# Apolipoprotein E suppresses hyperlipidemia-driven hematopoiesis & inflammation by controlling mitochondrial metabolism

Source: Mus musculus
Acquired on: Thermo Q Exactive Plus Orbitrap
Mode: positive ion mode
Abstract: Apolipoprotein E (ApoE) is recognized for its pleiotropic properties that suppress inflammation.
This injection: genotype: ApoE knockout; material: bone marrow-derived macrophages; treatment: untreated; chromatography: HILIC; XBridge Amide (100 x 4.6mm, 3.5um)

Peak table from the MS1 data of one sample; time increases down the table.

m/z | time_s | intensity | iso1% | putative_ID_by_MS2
170.0811 | 308 | 5.5e6 | - |
83.0603 | 309 | 1.5e7 | - |
79.9897 | 309 | 3.6e6 | 2 |
83.0603 | 314 | 1.4e7 | - |
170.0811 | 314 | 6.8e6 | 8 |
79.9897 | 316 | 3.6e6 | - |
208.1542 | 321 | 1.3e7 | 10 | C9H22NO4+
95.0604 | 326 | 1.5e6 | - |
122.0811 | 326 | 1.1e6 | - |
171.1491 | 330 | 2.0e6 | - |
64.0160 | 335 | 3.4e6 | 2 |
79.9897 | 339 | 3.5e6 | - |
105.0423 | 339 | 3.3e6 | 4 |
202.1801 | 340 | 1.8e7 | 12 | 4-Hydroxy-1-(2-hydroxyethyl)-2,2,6,6-tetramethylpiperidine, C11H23NO2 [M+H]+
171.1491 | 340 | 5.5e6 | 9 | C9H19N2O+
64.0160 | 340 | 3.4e6 | - |
64.0160 | 352 | 3.0e6 | - |
83.0602 | 368 | 4.5e6 | - |
81.0447 | 385 | 3.1e6 | - |
83.0603 | 390 | 9.5e6 | - |
114.0660 | 395 | 8.4e6 | 4 |
181.0281 | 395 | 3.3e6 | 7 |
64.0159 | 397 | 3.8e6 | - |
222.0547 | 397 | 1.2e6 | - |
83.0602 | 402 | 1.0e7 | - |
105.0422 | 402 | 3.0e6 | - |
165.0507 | 403 | 1.5e6 | 5 |
246.1697 | 410 | 1.7e6 | 13 |
158.1537 | 412 | 7.0e6 | 9 |
170.0809 | 412 | 5.4e6 | 8 |
74.0963 | 417 | 2.4e6 | - |
74.0964 | 421 | 1.2e7 | 5 |
83.0603 | 428 | 7.8e6 | - |
132.1018 | 431 | 1.6e6 | - |
144.9820 | 438 | 1.4e6 | - |
205.0969 | 442 | 2.5e6 | 12 | Tryptophan, C11H12N2O2 [M+H]+
104.1063 | 444 | 7.8e6 | - |
120.0806 | 445 | 1.9e6 | 9 |
166.0860 | 447 | 1.6e7 | 9 | C9H12NO2+
104.1097 | 449 | 1.9e6 | - |
104.1068 | 451 | 3.2e8 | 6 |
132.1017 | 451 | 2.8e7 | - | C6H14NO2+
148.1137 | 451 | 6.1e6 | 5 |
147.1173 | 451 | 1.4e6 | 7 |
105.1039 | 451 | 1.1e6 | - |
144.9820 | 454 | 3.0e6 | - |
90.0549 | 454 | 1.5e6 | - |
83.0603 | 456 | 8.0e6 | - |
60.0559 | 459 | 2.0e6 | - |
713.0649 | 461 | 1.4e7 | 9 |
711.0679 | 461 | 1.2e7 | 9 |
717.0590 | 461 | 6.2e6 | - |
709.0710 | 461 | 6.0e6 | 8 |
719.0561 | 461 | 2.5e6 | - |
707.0740 | 461 | 1.4e6 | 7 |
130.0499 | 462 | 1.1e6 | - |
86.0963 | 466 | 4.7e6 | 10 |
270.1545 | 466 | 2.1e6 | 9 |
166.0861 | 467 | 6.3e6 | - | C9H12NO2+
144.9820 | 467 | 4.2e6 | - |
335.1054 | 467 | 3.5e6 | 16 |
90.0913 | 467 | 2.2e6 | 4 |
146.9802 | 467 | 1.8e6 | 5 |
220.1176 | 469 | 1.4e7 | 9 |
83.0603 | 469 | 1.2e7 | - |
86.0963 | 469 | 9.7e6 | 5 |
122.0810 | 469 | 3.0e6 | 4 |
173.1283 | 469 | 2.2e6 | 7 |
209.1017 | 469 | 2.2e6 | 9 |
132.1017 | 471 | 1.6e8 | 0 |
218.1384 | 471 | 2.5e7 | 11 | C10H20NO4+
133.1050 | 471 | 1.1e7 | 2 |
231.0836 | 471 | 4.8e6 | 7 |
242.0994 | 471 | 2.5e6 | - |
90.0549 | 471 | 2.3e6 | 4 |
226.1281 | 471 | 1.7e6 | 10 |
164.1279 | 472 | 4.7e6 | - |
137.0707 | 472 | 2.2e6 | 8 |
353.1158 | 474 | 4.3e6 | 16 |
222.0547 | 474 | 2.3e6 | 10 |
181.0282 | 476 | 7.5e6 | 7 |
165.0507 | 476 | 3.3e6 | 4 |
79.9896 | 477 | 5.6e6 | - |
105.0422 | 481 | 5.3e6 | - |
158.1174 | 481 | 2.6e6 | 8 |
170.0810 | 481 | 2.3e6 | 8 |
198.0871 | 481 | 2.0e6 | 9 |
241.0492 | 481 | 1.7e6 | - |
186.0578 | 481 | 1.3e6 | 6 |
200.0227 | 481 | 1.3e6 | 7 |
64.0159 | 483 | 6.6e6 | - |
133.0316 | 483 | 2.1e6 | 5 |
146.1650 | 483 | 1.5e6 | 7 | spermidine, C7H19N3 [M+H]+
187.0574 | 483 | 1.5e6 | - |
199.0010 | 483 | 1.2e6 | - |
96.9217 | 483 | 1.1e6 | - |
150.0582 | 484 | 2.2e7 | 5 | Methionine, C5H11NO2S [M+H]+
222.0048 | 484 | 1.1e6 | 8 |
112.8956 | 486 | 1.3e6 | - |
79.9896 | 488 | 6.1e6 | - |
315.1658 | 488 | 1.4e6 | 13 |
156.0419 | 489 | 9.3e6 | 5 |
134.1174 | 491 | 1.3e6 | - |
118.0861 | 493 | 1.3e8 | 0 |
140.0681 | 493 | 8.3e6 | 6 |
119.0895 | 493 | 6.9e6 | 2 |
235.1650 | 493 | 2.6e6 | - |
262.1647 | 493 | 1.9e6 | 14 |
144.1018 | 493 | 1.2e6 | - |
104.1069 | 495 | 3.2e6 | - |
134.1174 | 496 | 4.2e6 | 6 |
176.1392 | 498 | 2.5e7 | 7 |
105.1103 | 500 | 1.8e6 | - |
104.9922 | 501 | 1.7e6 | - |
64.0159 | 505 | 7.3e6 | 2 |
81.0447 | 506 | 3.4e6 | - |
60.0559 | 508 | 1.4e6 | - |
182.0810 | 510 | 3.2e7 | 9 | C9H12NO3+
79.9896 | 510 | 5.8e6 | - |
72.0808 | 510 | 4.8e6 | 4 |
204.1228 | 511 | 1.2e8 | 10 |
165.0544 | 511 | 2.1e6 | 8 |
136.0756 | 511 | 2.0e6 | 8 |
122.0810 | 511 | 1.7e6 | - |
226.1047 | 511 | 1.2e6 | 10 |
159.1126 | 511 | 1.1e6 | 7 |
229.1544 | 513 | 2.3e6 | 11 |
162.0500 | 513 | 1.4e6 | 5 |
178.0239 | 513 | 1.3e6 | 6 |
64.0159 | 515 | 7.3e6 | - |
72.0808 | 515 | 5.3e6 | 4 |
83.0603 | 516 | 1.2e7 | - |
265.1114 | 518 | 4.7e7 | 12 |
122.0712 | 518 | 3.8e6 | 7 |
144.0476 | 518 | 1.7e6 | 4 |
79.9896 | 520 | 9.2e6 | - |
294.1542 | 521 | 1.2e6 | 11 |
81.9878 | 521 | 1.1e6 | - |
163.9776 | 523 | 2.3e7 | - |
167.0483 | 523 | 1.2e7 | 4 |
148.0037 | 523 | 6.3e6 | 2 |
118.1225 | 523 | 1.7e6 | - |
376.0504 | 523 | 1.5e6 | 7 |
126.0170 | 523 | 1.2e6 | - |
251.0363 | 525 | 9.7e6 | 3 |
126.0256 | 525 | 1.2e6 | 13 |
127.0212 | 525 | 1.2e6 | - |
126.0218 | 527 | 1.7e8 | 0 |
143.0483 | 527 | 1.4e7 | 2 |
185.9595 | 527 | 6.0e6 | 2 |
116.0705 | 527 | 4.1e6 | 7 |
127.0251 | 527 | 3.7e6 | - |
348.9295 | 527 | 1.2e6 | - |
163.9775 | 528 | 3.7e7 | 2 |
120.9662 | 528 | 3.5e6 | - |
414.0064 | 528 | 2.6e6 | 9 |
451.9622 | 528 | 1.7e6 | 8 |
90.0549 | 528 | 1.7e6 | - |
126.0265 | 528 | 1.2e6 | 14 |
205.9613 | 530 | 1.2e7 | 5 |
364.9034 | 530 | 6.3e6 | 5 |
326.9477 | 530 | 2.9e6 | 4 |
303.9381 | 530 | 1.9e6 | 9 |
283.9363 | 530 | 1.4e6 | - |
368.9313 | 530 | 1.1e6 | - |
201.9334 | 532 | 5.6e7 | 2 |
462.8805 | 532 | 1.3e6 | - |
299.9102 | 533 | 1.4e7 | 4 |
397.8869 | 535 | 4.7e6 | 7 |
495.8641 | 535 | 2.0e6 | 10 |
191.9821 | 535 | 1.3e6 | - |
136.9348 | 535 | 1.2e6 | - |
136.9401 | 537 | 1.6e8 | 2 |
234.9169 | 537 | 7.0e7 | 4 |
79.9896 | 537 | 4.6e7 | 2 |
332.8936 | 537 | 2.8e7 | 6 |
112.8956 | 537 | 6.7e6 | - |
430.8705 | 537 | 5.5e6 | 8 |
528.8477 | 537 | 2.6e6 | 9 |
114.8927 | 537 | 2.1e6 | - |
414.8966 | 537 | 1.8e6 | 8 |
308.8493 | 538 | 1.6e6 | 7 |
218.9430 | 540 | 9.8e6 | 4 |
316.9197 | 540 | 6.1e6 | 7 |
83.0603 | 542 | 8.9e6 | - |
122.0811 | 542 | 2.8e6 | 5 |
256.9822 | 542 | 1.8e6 | 6 |
317.0030 | 542 | 1.7e6 | 10 |
105.0423 | 543 | 3.1e6 | - |
106.0862 | 547 | 4.0e6 | - |
265.1114 | 547 | 1.3e6 | 12 | C12H17N4OS+
120.9662 | 548 | 9.8e6 | 2 |
128.0682 | 548 | 3.0e6 | - |
300.9459 | 548 | 1.3e6 | - |
64.0159 | 550 | 7.4e7 | - |
284.9721 | 550 | 1.4e7 | 5 |
202.9692 | 550 | 1.3e7 | 4 |
83.0603 | 550 | 9.4e6 | - |
366.9749 | 550 | 6.2e6 | 7 |
225.0344 | 550 | 3.1e6 | - |
